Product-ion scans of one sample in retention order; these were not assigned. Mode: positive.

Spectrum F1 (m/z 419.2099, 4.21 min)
strong (>30%): 201.1097 401.2148
medium (5-30%): 101.0585 111.0420 202.1138 273.1672 402.2167 403.2219
weak (<5%): 129.0520 183.0996 274.1703 291.1791

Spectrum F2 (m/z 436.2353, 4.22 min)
strong (>30%): 201.1100 273.1674 401.2136
medium (5-30%): 111.0417 129.0512 171.0997 202.1123 227.1279 245.1373 246.1353 259.1523 291.1838 377.1519 402.2190 415.2243 419.1689
weak (<5%): 274.1704 419.2245

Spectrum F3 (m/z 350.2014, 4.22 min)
strong (>30%): 115.0737 201.1099
medium (5-30%): 116.0766 129.0538 183.1006 202.1140 273.1677 315.1760 333.1875
weak (<5%): 105.0341 111.0416 130.0554 151.0925 222.0827 229.0851 250.1141 274.1748 316.1770

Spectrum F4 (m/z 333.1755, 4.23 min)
strong (>30%): 115.0737 149.0574
medium (5-30%): 105.0314 106.0352 111.0428 150.0614 177.0879 183.0950 195.0957 201.1112 202.1149 235.9818 236.0992 245.0979 245.1376 273.1701 315.1773 331.1837

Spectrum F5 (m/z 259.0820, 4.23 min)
strong (>30%): 101.0564 105.0325 111.0421 129.0514 164.0733 171.0997
medium (5-30%): 102.0881 106.0357 118.9165 131.0691 160.1351 193.0447 201.1114 217.0784 227.1630 238.1000 243.1598 257.2487

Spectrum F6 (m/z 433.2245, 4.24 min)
strong (>30%): 227.1252 245.1362 415.2315
medium (5-30%): 125.0940 171.1007 189.1094 228.1305 246.1386 397.2188 398.2192 416.2342
weak (<5%): 105.0746 115.0472 126.1005 259.1535 297.0663 377.2213 399.2296

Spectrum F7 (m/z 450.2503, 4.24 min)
strong (>30%): 227.1253 245.1361 415.2288
medium (5-30%): 87.0393 92.9992 125.0943 171.0979 228.1320 246.1372 258.1131 270.0994 278.1308 283.0831 397.2174 398.2260 401.1276 416.2316 447.2263

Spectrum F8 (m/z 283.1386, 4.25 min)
strong (>30%): 105.0311 107.0486 133.0981 143.0770 155.1057 160.0193 179.0382 189.1312 193.0779 215.0230 231.0480 239.1196 243.2415 249.1702 263.1684 265.0682 273.1269 281.1480

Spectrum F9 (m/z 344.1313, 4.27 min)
strong (>30%): 105.0322 163.0738
medium (5-30%): 106.0347 164.0758
weak (<5%): 107.0833 153.0868 165.0800 167.1002 177.0895 182.0515 185.1333 219.1238 221.1740 289.1869 306.1785 309.2056 328.2173 341.2603

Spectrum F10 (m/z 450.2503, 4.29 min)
strong (>30%): 227.1259 245.1353 415.2291
medium (5-30%): 125.0938 228.1288 245.0650 397.2207 398.2235 416.2319 417.2384
weak (<5%): 109.0986 135.0757 171.1008 189.1130 227.0570 246.1400 263.1458 448.2328

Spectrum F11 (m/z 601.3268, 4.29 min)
strong (>30%): 283.1675 365.1325
medium (5-30%): 107.0488 167.1028 172.0319 258.1642 259.0947 261.1049 284.1757 285.1675 287.1821 298.0750 308.1508 337.1023 366.1386 406.6615 471.7577 599.2682

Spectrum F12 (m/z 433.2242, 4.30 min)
strong (>30%): 227.1259 245.1358 397.2187 415.2301
medium (5-30%): 125.0952 171.0999 189.1101 228.1278 398.2249 416.2331 417.2315
weak (<5%): 97.1004 246.1384 334.0939 395.2783 399.1964 399.2308 431.1972

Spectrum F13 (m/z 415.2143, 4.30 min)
strong (>30%): 125.0939 171.1019 189.1076 191.1049 217.0833 218.0818 227.1257 397.2288 398.2289
medium (5-30%): 97.0671 107.0895 159.0701 190.1168 219.0897 236.1345 252.1999 266.1862 305.0556

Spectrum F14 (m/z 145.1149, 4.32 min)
strong (>30%): 103.0738 109.0985 117.0884 118.0927
medium (5-30%): 97.0632 103.0364 104.0784 105.0685 107.0833 110.1031 112.0821 115.0738 116.0569 122.0195 124.9645 125.0934 128.1133 129.0196

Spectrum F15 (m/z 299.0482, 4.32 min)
strong (>30%): 105.0302 107.0470 248.9891 266.9969 281.0483 282.0476
medium (5-30%): 108.0517 177.0908 190.9955 192.9950 204.0343 205.0167 225.0394 227.0881 231.9828 257.2418 276.0751 297.2141

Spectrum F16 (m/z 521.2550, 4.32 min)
strong (>30%): 395.1715
medium (5-30%): 136.0548 160.9888 178.9982 183.0704 184.0690 197.0132 201.0743 215.0218 219.0893 237.0982 255.0972 339.1375 377.1627 378.1585 396.1757 397.1750 519.2841

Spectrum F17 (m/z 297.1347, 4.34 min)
strong (>30%): 107.0472
medium (5-30%): 105.0325 108.0507 133.0624 177.0886 183.1289 257.2413
weak (<5%): 101.0942 117.0658 158.0562 167.0977 178.0898 184.1203 215.0244 259.2003 276.0591 277.2165 289.1532

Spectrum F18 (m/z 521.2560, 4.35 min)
strong (>30%): 377.1591 395.1711
medium (5-30%): 119.0814 139.0160 160.9891 178.9974 183.0751 197.0098 201.0776 209.0048 237.0986 238.1031 257.1782 318.0571 395.2285 396.1743 413.1885 519.3063

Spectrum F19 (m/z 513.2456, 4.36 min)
strong (>30%): 131.0828 321.1056 340.0645 348.1115 353.2211 363.1998 367.1696 479.2961 489.3111 493.2472
medium (5-30%): 105.0318 121.0288 123.1178 273.1428 303.1145 321.1743 345.1895 387.1984

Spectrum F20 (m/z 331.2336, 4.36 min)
strong (>30%): 149.0574
medium (5-30%): 105.0314 113.0947 203.1231 211.1304 234.1043 275.1942 277.2148 293.2123 295.2237 311.2169
weak (<5%): 109.1007 139.1091 149.0919 157.1191 185.1131 235.2007 329.1690

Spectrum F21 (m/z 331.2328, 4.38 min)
strong (>30%): 105.0313 149.0568
medium (5-30%): 139.1090 145.1223 150.0600 167.1053 177.0871 277.2109 295.2261 313.2321
weak (<5%): 106.0374 120.0836 175.1517 185.1063 206.1232 232.1705 293.2100 311.1924

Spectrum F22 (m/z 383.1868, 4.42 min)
strong (>30%): 109.0301 159.0325 189.0875 198.9902 223.0793 225.1121 227.1643 229.1059 236.0887 242.1729 252.0453 284.1646 288.0987 354.1504 364.9926 381.1916 381.2184 381.2513

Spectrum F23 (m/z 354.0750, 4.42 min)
strong (>30%): 139.0792 154.0699 173.1394 177.0895 178.0936 181.0731 185.0468 217.9541 258.1082 268.1002 284.0942 291.0461 313.1758 351.0938 351.2145 352.0981 352.1801 352.2122

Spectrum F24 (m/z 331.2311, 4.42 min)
strong (>30%): 149.0576 295.2239
medium (5-30%): 105.0319 113.0939 119.0831 139.1116 147.1146 150.0604 155.1033 157.1188 177.0890 178.0956 185.1153 275.2009 277.2142 293.2054 296.2290 313.2308

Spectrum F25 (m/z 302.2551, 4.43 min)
strong (>30%): 266.2456
medium (5-30%): 95.0830 105.0312 105.0664 106.0622 123.0678 183.1753 200.1960 236.2337 237.2324 264.2238 267.2497 284.2564
weak (<5%): 110.0706 111.1160 136.0726 205.1170 254.2441

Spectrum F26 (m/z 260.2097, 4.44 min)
strong (>30%): 106.0844 199.1675 217.0810
medium (5-30%): 107.0875 111.0426 127.1117 136.1198 143.1009 156.1425 190.0812 191.1078 200.1868 203.1428 207.1379 227.1601 233.0500 238.0173 242.2099

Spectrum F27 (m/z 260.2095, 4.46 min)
strong (>30%): 93.0664 96.0844 103.0707 106.0818 107.0854 122.0151 139.0699 142.0753 146.9917 151.1107 152.0555 155.1008 183.0939 199.1695 200.1727 207.1315 215.0669 217.0774

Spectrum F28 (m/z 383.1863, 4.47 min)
strong (>30%): 133.0248 144.1134 156.0580 173.0793 185.1153 194.0848 233.0803 249.1467 261.0731 271.0970 287.0845 288.0953 289.1765 293.2039 308.0602 339.1413 374.0861 381.2584

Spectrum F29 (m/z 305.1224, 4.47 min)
strong (>30%): 113.0589 151.0765 171.0503 183.0974 201.1096 212.0945 216.0798 226.0976 227.1421 228.1440 235.2434 247.0767 269.1299 272.0963 279.1896 285.2834 287.1581 303.1480

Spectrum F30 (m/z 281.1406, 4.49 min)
strong (>30%): 107.0477 123.0428 133.0625 147.0774 163.0733 187.1100 199.0731 211.0727 225.0889 239.1039
medium (5-30%): 103.0734 115.0533 117.0683 131.0839 171.1150 197.0549 200.0778 213.0879

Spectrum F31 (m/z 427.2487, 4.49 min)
strong (>30%): 377.2628 425.2122
medium (5-30%): 113.0566 133.0959 154.0922 185.1171 211.0939 223.1032 228.1230 231.1387 233.0819 246.2025 252.0895 274.0775 289.1059 395.2719 411.2384 424.3094

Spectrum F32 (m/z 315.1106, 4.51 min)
strong (>30%): 149.0578
medium (5-30%): 105.0317 106.0363 150.0620 177.0920 263.1932 313.1590
weak (<5%): 101.0782 113.0609 147.1123 149.0332 166.0713 175.1070 178.0923 212.0742 241.2426 255.2497 280.1638

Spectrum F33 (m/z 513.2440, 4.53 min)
strong (>30%): 107.0834 122.0656 159.0677 174.1008 191.1133 278.1475 307.1745 321.1054 335.1149 349.1955 351.1748 358.1765 435.2439 461.2972 463.3235 466.3068 493.3091 511.2849

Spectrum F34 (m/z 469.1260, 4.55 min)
strong (>30%): 261.1071 303.1180 329.0825 362.1154 399.2466 403.1516 467.2589
medium (5-30%): 123.0076 135.0803 149.0550 163.1481 175.1307 210.0812 213.0452 225.1300 227.1212 327.1090 407.3034

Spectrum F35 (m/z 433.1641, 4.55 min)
strong (>30%): 127.9919 227.1218 228.1770 229.1338 237.1449 241.1099 245.1106 261.1052 287.1350 324.1385 335.0858 365.1303 368.1444 395.2335 399.2353 415.2746 430.2451 431.2354

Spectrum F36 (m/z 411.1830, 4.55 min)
strong (>30%): 193.0827 217.0804
medium (5-30%): 109.1007 110.0664 121.0275 167.1080 177.0878 201.1085 209.1169 218.0861 228.0720 245.0620 283.1434 347.1147 349.0993 377.1866 388.2792 409.2585

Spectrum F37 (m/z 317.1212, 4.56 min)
strong (>30%): 105.0316 149.0578 177.0901
medium (5-30%): 95.0834 109.0966 139.1098 150.0594 151.1131 155.1033 185.0117 200.1277 225.0972 230.1333 236.1102 252.1116 267.0790 280.1738 288.1905

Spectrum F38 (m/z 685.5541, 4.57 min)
strong (>30%): 240.2302 343.2939
medium (5-30%): 125.0601 153.0918 227.1302 241.2336 344.2951 365.1446 365.2738 373.2184
weak (<5%): 145.0984 199.1333 304.1886 387.2105 430.2478 491.9015 498.5557 683.4367

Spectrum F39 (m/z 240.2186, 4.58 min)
strong (>30%): 105.0323 163.0731
medium (5-30%): 99.0417 117.0013 121.0639 121.0967 123.0362 127.0736 152.0384 156.1027 161.0926 167.1465 183.1732 193.1167 197.0096 200.0012 201.0344 223.1566

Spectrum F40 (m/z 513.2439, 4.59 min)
strong (>30%): 511.2459
medium (5-30%): 109.0613 127.1140 261.1096 263.1718 316.1525 317.1360 321.1067 345.1614 353.8064 461.3229 464.3297 476.3029 479.2978 484.3464 493.1104 495.2230 511.3207

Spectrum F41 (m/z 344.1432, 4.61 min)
strong (>30%): 105.0321 163.0730 240.2289
medium (5-30%): 106.0346 129.0881 164.0759 241.2342
weak (<5%): 104.0439 111.0441 123.0428 202.0816 218.1245 242.2318 261.1148 263.1982 273.1723 300.0831 327.0699

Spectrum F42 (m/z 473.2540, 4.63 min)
strong (>30%): 201.1102 401.2150
medium (5-30%): 101.0587 111.0421 129.0520 183.1003 202.1130 255.1566 273.1685 402.2187
weak (<5%): 165.0894 237.1459 245.1365 256.1596 265.1184 403.2225 453.2451 455.2629

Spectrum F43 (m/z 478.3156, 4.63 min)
strong (>30%): 475.2763
medium (5-30%): 91.0501 111.0435 135.0804 135.1196 175.0717 183.0993 201.1121 202.1113 203.1185 214.1349 255.1576 257.0730 316.2841 403.2207 404.2365 459.2669 476.2819

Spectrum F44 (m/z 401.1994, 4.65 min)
strong (>30%): 201.1096
medium (5-30%): 111.0422 129.0524 183.1005 184.1011 202.1172 255.1575 265.1144 273.1663 274.1658 383.2053 399.2337 399.3078
weak (<5%): 95.0851 185.0099 203.1173 255.1989 256.1589

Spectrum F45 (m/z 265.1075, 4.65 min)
strong (>30%): 129.0210 185.0101 203.0210 229.0884 257.0679
medium (5-30%): 116.0462 123.0103 127.0086 141.0183 147.0308 165.0421 166.9981 201.1087 221.0323 230.0885 231.0891 238.0939 258.0681

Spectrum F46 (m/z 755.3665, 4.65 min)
strong (>30%): 265.1180 510.2575 510.7580
medium (5-30%): 229.0891 266.1205 511.2602
weak (<5%): 230.0909 267.1137 273.1668 275.0788 385.1130 457.1741 511.7592 512.2565

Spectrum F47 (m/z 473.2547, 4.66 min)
strong (>30%): 201.1101 255.1588 401.2131
medium (5-30%): 101.0581 111.0409 129.0522 183.0994 202.1141 203.1156 257.1379 261.1059 273.1668 402.2139 403.2210 441.2496
weak (<5%): 112.0472 147.0785 256.1597

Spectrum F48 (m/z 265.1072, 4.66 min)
strong (>30%): 96.9927 111.0459 123.0097 135.0815 135.1127 137.1283 141.0180 147.0327 153.1607 165.0863 181.0845 185.0098 189.0027 193.0620 213.0771 229.0869 247.1250 257.0657

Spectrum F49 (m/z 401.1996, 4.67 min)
strong (>30%): 121.1076 141.1053 146.0699 163.0785 173.1158 179.1447 183.0966 201.1096 219.0945 227.1259 229.0849 265.1186 274.1037 288.0656 301.2258 307.1776 336.1857 399.3081

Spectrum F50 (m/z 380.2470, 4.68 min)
strong (>30%): 145.1208 163.1312 201.1097 245.1356 345.2249
medium (5-30%): 111.0409 129.0522 155.0699 157.0954 164.1342 202.1131 217.1020 255.1576 273.1698 346.2261 363.2365 364.2357 378.1873

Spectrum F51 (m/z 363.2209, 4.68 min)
strong (>30%): 105.0338 129.0506 145.1195 163.0734 163.1310 164.0774 201.1100 245.1357
medium (5-30%): 111.0431 155.0661 165.0827 202.1134 217.1079 243.0944 246.1344 265.1166 275.0920 345.2256

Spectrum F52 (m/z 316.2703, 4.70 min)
strong (>30%): 149.0579 280.2614
medium (5-30%): 105.0311 177.0894 197.1869 214.2142 250.2505 251.2543 278.2443 281.2643 282.2696 292.0632 298.2717
weak (<5%): 150.0623 248.2351 262.9985 263.2304 268.2630

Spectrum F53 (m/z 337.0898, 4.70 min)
strong (>30%): 177.0897 199.0937
medium (5-30%): 105.0325 127.0370 178.0923 200.0944 298.2714 316.2829 317.2843 321.1289 322.1335 334.2893 335.1831 335.2154 335.2972
weak (<5%): 145.0467 161.0958 217.0775

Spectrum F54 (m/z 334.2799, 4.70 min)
strong (>30%): 149.0571 316.2810
medium (5-30%): 105.0312 106.0349 107.0854 150.0604 151.0642 177.0892 179.1083 209.0709 233.1137 280.2618 298.2743
weak (<5%): 102.0539 111.1139 121.0988 122.0964 299.2859

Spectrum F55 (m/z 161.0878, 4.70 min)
strong (>30%): 105.0318 146.0712
medium (5-30%): 91.0540 103.0568 105.0012 105.0703 106.0326 115.0513 116.0577 117.0663 118.0740 119.0749 131.0441 140.9519 147.0664 151.1082 159.0400 159.1543

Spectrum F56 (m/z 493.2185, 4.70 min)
strong (>30%): 133.1036 161.0938 162.0959 223.0705 273.1678 292.0604 401.2135 402.2198 429.1303 430.1286 479.2811 491.2335 491.2491 491.2863
medium (5-30%): 163.1074 177.0883 185.0116 188.1046

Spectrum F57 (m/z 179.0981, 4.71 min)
strong (>30%): 105.0306 123.0429 161.0948 177.0899
medium (5-30%): 91.0540 97.9919 115.0028 115.0514 117.0674 124.0461 147.0264 150.0080 152.9615 154.9869 159.0371 159.0601 163.1317 173.0479

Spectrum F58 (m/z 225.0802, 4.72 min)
strong (>30%): 105.0317
medium (5-30%): 101.0522 104.9666 106.0321 109.1007 117.0660 133.0984 149.0526 160.9891 161.0923 173.1270 175.0860 177.0928 178.9957 195.1138 203.0238 215.0144 223.0786

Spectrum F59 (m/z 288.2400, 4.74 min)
strong (>30%): 106.0846 227.1974
medium (5-30%): 105.0309 119.0488 130.0650 165.0811 180.1119 195.2025 196.9955 199.0659 229.1992 241.2349 258.0844 272.9462 273.1700 273.7877 275.0986 286.3067

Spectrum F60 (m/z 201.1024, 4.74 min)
strong (>30%): 111.0419 129.0521
medium (5-30%): 91.0557 101.0575 105.0343 112.0464 113.0397 116.9969 121.0638 131.0686 147.0655 155.1018 166.0942 168.0060 176.0606 183.0990 185.0079 197.0072

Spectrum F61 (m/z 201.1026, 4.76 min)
strong (>30%): 101.0582 105.0308 111.0432 129.0518
medium (5-30%): 102.0639 121.9953 139.0065 145.1193 155.1106 155.9759 160.9890 161.0925 166.9973 168.0704 185.0065 186.0162 199.0574

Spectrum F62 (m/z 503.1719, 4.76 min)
strong (>30%): 342.1193
medium (5-30%): 105.0324 123.0451 177.0897 201.1077 261.1082 275.0737 308.0669 340.1890 343.1242 345.1235 346.1702 361.0966 362.1017 379.1071 401.2151 501.2463 501.3130

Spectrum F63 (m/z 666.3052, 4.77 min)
strong (>30%): 155.0686 649.3044
medium (5-30%): 111.0421 127.0738 156.0724 173.0801 217.1037 345.1294 365.1342 650.3084 651.3091
weak (<5%): 101.0562 113.0582 129.0550 174.0792 475.2518 605.2796 645.3387

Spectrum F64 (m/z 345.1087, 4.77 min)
strong (>30%): 105.0323 163.0738
medium (5-30%): 145.0155 164.0755 165.0771 177.0881 254.2480
weak (<5%): 98.9725 106.0353 111.0419 163.1125 185.0549 193.1221 247.0654 251.0762 277.2159 293.2072 295.2218

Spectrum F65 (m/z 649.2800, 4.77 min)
strong (>30%): 155.0679
medium (5-30%): 111.0414 113.0566 127.0726 156.0717 173.0805 181.0490 217.1040 337.1019 338.1022 605.2791
weak (<5%): 101.0635 139.0746 174.0772 199.0946 221.1268 433.2043 607.2814

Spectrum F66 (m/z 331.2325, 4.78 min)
strong (>30%): 149.0581 295.2255
medium (5-30%): 105.0315 125.0956 127.1117 150.0632 151.1155 165.1196 185.1153 200.0658 221.1889 277.2121 296.2268 313.2332 325.1378
weak (<5%): 106.0358 180.9908 193.1204

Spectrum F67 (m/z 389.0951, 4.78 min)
strong (>30%): 177.0890 255.0781 273.0265 387.1756
medium (5-30%): 109.0632 141.0911 160.9891 161.1279 182.1079 193.1166 206.0833 221.1504 224.0871 228.0929 229.1240 251.0363 264.1111 274.0288

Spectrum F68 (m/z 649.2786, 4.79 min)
strong (>30%): 111.0420 155.0677 337.1023
medium (5-30%): 109.0633 113.0572 127.0744 128.0763 137.0578 149.0584 156.0717 173.0785 217.1059 261.1244 297.1730 338.1066 389.1788 605.2772 606.2886

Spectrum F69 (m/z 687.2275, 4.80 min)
strong (>30%): 160.1175 168.0654 178.1137 221.1268 223.0645 231.1357 252.8382 345.1314 352.0881 365.1318 369.7253 395.2324 428.2458 461.3057 478.2921 515.1835 565.3325 655.0370

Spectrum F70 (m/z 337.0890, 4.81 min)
strong (>30%): 335.2155
medium (5-30%): 91.0538 110.0997 149.1326 151.1142 177.0907 178.9956 207.0319 209.1139 219.1385 220.0725 229.1209 301.0894 306.6657 316.2796 317.2101 319.1820 335.1789

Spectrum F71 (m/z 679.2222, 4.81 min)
strong (>30%): 337.1018 365.1336 366.1348
medium (5-30%): 335.2149 338.1058 339.2060
weak (<5%): 146.0915 206.8002 268.1507 339.1020 344.1314 356.2148 367.1380 400.9126 436.8877 480.0981 520.1819 643.3174

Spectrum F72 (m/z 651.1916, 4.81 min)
strong (>30%): 337.1024
medium (5-30%): 155.0679 217.1057 288.2863 307.1577 335.2214 336.2171 338.1020 365.1327 649.3046
weak (<5%): 137.0585 159.1002 215.1425 289.2910 345.7857 376.1176 381.1701 648.2766

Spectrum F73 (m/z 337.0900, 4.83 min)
strong (>30%): 335.2159
medium (5-30%): 95.0872 97.0221 106.0714 155.1156 169.0565 171.0970 183.1369 251.9663 257.2642 301.1963 317.2148 319.2175 321.1982 326.1351 334.2945 334.6854 335.1733

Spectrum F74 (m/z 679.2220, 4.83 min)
strong (>30%): 337.1027 365.1327
medium (5-30%): 335.2178 338.1046 366.1347
weak (<5%): 99.0773 231.1235 266.1018 279.1679 288.2827 335.1743 336.2164 353.2641 367.1400 381.0886 549.3208 596.3308 676.4118

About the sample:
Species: Homo sapiens
Mass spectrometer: maXis
This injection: material: skin swab
Title: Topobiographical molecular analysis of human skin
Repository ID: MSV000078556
